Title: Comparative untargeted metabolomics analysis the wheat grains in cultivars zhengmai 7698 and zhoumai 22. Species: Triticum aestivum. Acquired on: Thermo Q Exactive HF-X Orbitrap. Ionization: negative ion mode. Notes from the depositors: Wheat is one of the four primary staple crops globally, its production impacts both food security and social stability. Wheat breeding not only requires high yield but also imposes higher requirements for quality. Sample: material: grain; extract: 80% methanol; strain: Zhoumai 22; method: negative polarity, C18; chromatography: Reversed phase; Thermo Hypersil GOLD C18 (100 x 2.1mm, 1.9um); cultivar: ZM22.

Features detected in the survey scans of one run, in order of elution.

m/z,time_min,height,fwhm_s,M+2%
255.2327,0.11,2.3e6,4,-
181.0709,0.11,1.6e6,4,-
220.1464,0.11,1.6e6,4,-
171.1017,0.12,1.3e6,4,-
141.0182,0.13,9.1e6,4,-
159.0289,0.13,6.4e6,4,2
129.0181,0.13,6.2e6,3,-
127.0025,0.13,6.0e6,4,-
108.0204,0.13,5.4e6,4,4
124.0154,0.13,5.1e6,4,6
123.0076,0.13,4.6e6,4,5
111.0075,0.13,4.4e6,3,-
175.0239,0.13,4.4e6,4,3
113.0232,0.13,4.2e6,4,-
157.0133,0.13,3.9e6,4,-
139.0026,0.13,3.9e6,4,-
115.0025,0.13,3.5e6,4,-
131.0338,0.13,3.3e6,4,5
137.0233,0.13,3.0e6,4,5
125.0232,0.13,3.0e6,4,-
143.0338,0.13,2.7e6,4,-
145.0131,0.13,2.6e6,4,-
142.0260,0.13,2.5e6,4,-
176.0316,0.13,2.4e6,4,4
153.0183,0.13,2.3e6,4,-
179.0552,0.13,2.2e6,4,-
151.0391,0.13,2.2e6,4,-
117.0181,0.13,1.8e6,4,-
177.0395,0.13,1.7e6,4,26
139.1117,0.13,1.7e6,4,-
157.0860,0.13,1.7e6,4,-
115.0388,0.13,1.6e6,4,-
129.0545,0.13,1.5e6,4,-
194.0425,0.13,1.4e6,4,-
147.0288,0.13,1.4e6,4,-
127.0389,0.13,1.4e6,4,-
155.1067,0.13,1.4e6,4,-
141.0909,0.13,1.4e6,4,-
138.0311,0.13,1.4e6,4,-
178.0473,0.13,1.3e6,4,10
160.0367,0.13,1.3e6,4,-
121.0283,0.48,8.9e6,2,-
141.0182,0.48,8.2e6,2,-
127.0025,0.48,5.7e6,2,-
129.0182,0.48,5.5e6,2,-
123.0076,0.48,4.4e6,2,-
139.0026,0.48,3.6e6,2,-
255.2328,0.48,2.3e6,5,-
220.1464,0.48,1.6e6,3,-
179.0553,0.49,2.3e6,5,-
141.0910,0.49,1.5e6,4,-
171.1018,0.49,1.4e6,5,-
138.0312,0.49,1.4e6,3,28
175.0239,0.49,5.1e6,4,-
123.0076,0.49,5.1e6,3,-
113.0232,0.49,4.9e6,4,-
142.0260,0.49,2.7e6,3,-
147.0289,0.49,1.9e6,3,-
157.0861,0.49,1.7e6,4,-
194.0425,0.49,1.3e6,3,-
129.0182,0.50,7.7e6,3,-
159.0290,0.50,7.4e6,4,2
127.0025,0.50,7.1e6,2,-
108.0205,0.50,6.0e6,4,-
111.0076,0.50,5.2e6,3,-
139.0026,0.50,4.7e6,3,-
157.0132,0.50,4.5e6,4,-
115.0025,0.50,4.4e6,4,-
145.0132,0.50,3.1e6,4,-
143.0339,0.50,2.9e6,5,-
153.0184,0.50,2.7e6,4,-
117.0181,0.50,2.2e6,4,-
177.0396,0.50,2.0e6,3,-
127.0389,0.50,1.6e6,4,-
178.0473,0.50,1.5e6,3,-
139.0390,0.50,1.5e6,5,-
131.0339,0.51,3.5e6,6,4
125.0233,0.52,4.0e6,5,-
133.0497,0.52,3.8e6,1,-
151.0392,0.52,3.4e6,10,-
115.0389,0.52,3.3e6,4,-
129.0546,0.52,2.7e6,4,-
163.0604,0.52,2.7e6,4,-
117.0546,0.52,2.7e6,2,-
131.0704,0.52,2.6e6,2,-
161.0812,0.52,2.6e6,1,-
181.0500,0.52,2.4e6,3,-
181.0710,0.52,2.4e6,7,-
187.0970,0.52,2.0e6,7,-
145.0497,0.52,1.9e6,2,-
173.0813,0.52,1.9e6,2,-
185.0812,0.52,1.7e6,5,-
159.0655,0.52,1.7e6,2,-
143.0703,0.52,1.7e6,5,-
119.0339,0.52,1.6e6,2,-
159.1018,0.52,1.6e6,2,-
151.0603,0.52,1.5e6,2,-
145.0861,0.52,1.4e6,2,-
171.0655,0.52,1.3e6,4,-
116.9274,0.53,4.4e6,1,-
